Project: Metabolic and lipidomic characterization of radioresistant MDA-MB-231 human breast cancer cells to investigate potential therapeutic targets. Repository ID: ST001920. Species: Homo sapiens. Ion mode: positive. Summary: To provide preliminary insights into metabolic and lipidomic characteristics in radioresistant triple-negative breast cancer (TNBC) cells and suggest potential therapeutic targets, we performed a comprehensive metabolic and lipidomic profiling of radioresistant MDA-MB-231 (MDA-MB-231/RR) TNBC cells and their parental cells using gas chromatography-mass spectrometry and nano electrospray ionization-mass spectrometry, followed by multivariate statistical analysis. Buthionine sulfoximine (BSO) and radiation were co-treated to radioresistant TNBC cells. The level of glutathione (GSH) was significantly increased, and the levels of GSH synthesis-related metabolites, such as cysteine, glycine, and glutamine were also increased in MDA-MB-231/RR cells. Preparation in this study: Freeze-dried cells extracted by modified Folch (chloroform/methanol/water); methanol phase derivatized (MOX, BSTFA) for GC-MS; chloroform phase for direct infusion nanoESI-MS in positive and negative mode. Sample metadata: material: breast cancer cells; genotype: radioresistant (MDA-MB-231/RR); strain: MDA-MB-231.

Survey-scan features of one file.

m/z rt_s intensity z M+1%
894.5 116 2.1e4 - -
831.4 116 2.0e4 - -
631.0 116 1.9e4 - -
686.0 116 1.8e4 - -
747.6 116 1.8e4 - -
799.3 116 1.8e4 - -
835.8 116 1.8e4 - -
734.9 117 2.0e4 - -
985.8 117 1.7e4 - -
720.8 117 2.2e4 - -
777.3 117 1.6e4 - -
822.1 117 1.6e4 - -
610.3 117 2.8e4 - -
835.0 117 2.4e4 - -
633.0 117 1.7e4 - -
798.4 117 1.8e4 - -
684.5 117 1.6e4 - -
1035.2 118 2.0e4 - -
782.8 118 2.0e4 - -
578.3 118 2.7e4 - -
808.3 118 2.0e4 - -
1037.2 118 2.0e4 - -
1035.3 118 1.6e4 - -
595.2 118 2.9e4 - -
732.2 118 2.8e4 - -
815.5 118 2.6e4 - -
797.5 118 2.3e4 - -
825.0 118 2.1e4 - -
508.7 118 2.1e4 - -
1014.8 118 1.9e4 - -
811.9 118 1.6e4 - -
734.7 118 2.4e4 - -
794.5 118 1.8e4 - -
606.7 118 1.8e4 - -
1169.3 118 1.8e4 - -
791.8 118 1.6e4 - -
706.4 118 1.6e4 - -
768.5 118 2.8e4 - -
834.6 118 2.4e4 - -
832.2 118 2.0e4 - -
1040.5 118 1.9e4 - -
701.7 118 1.9e4 - -
821.4 118 1.8e4 - -
625.0 118 2.5e4 - -
759.7 118 2.0e4 - -
809.8 118 1.6e4 - -
804.9 118 3.6e4 - -
580.9 118 1.9e4 - -
897.1 118 1.9e4 - -
783.3 118 1.7e4 - -
983.3 119 2.4e4 - -
745.5 119 2.2e4 - -
813.8 119 2.0e4 - -
616.3 119 1.9e4 - -
833.8 119 1.9e4 - -
642.8 119 2.6e4 - -
747.9 119 1.9e4 - -
959.7 119 1.8e4 - -
746.8 119 2.0e4 - -
768.2 119 1.6e4 - -
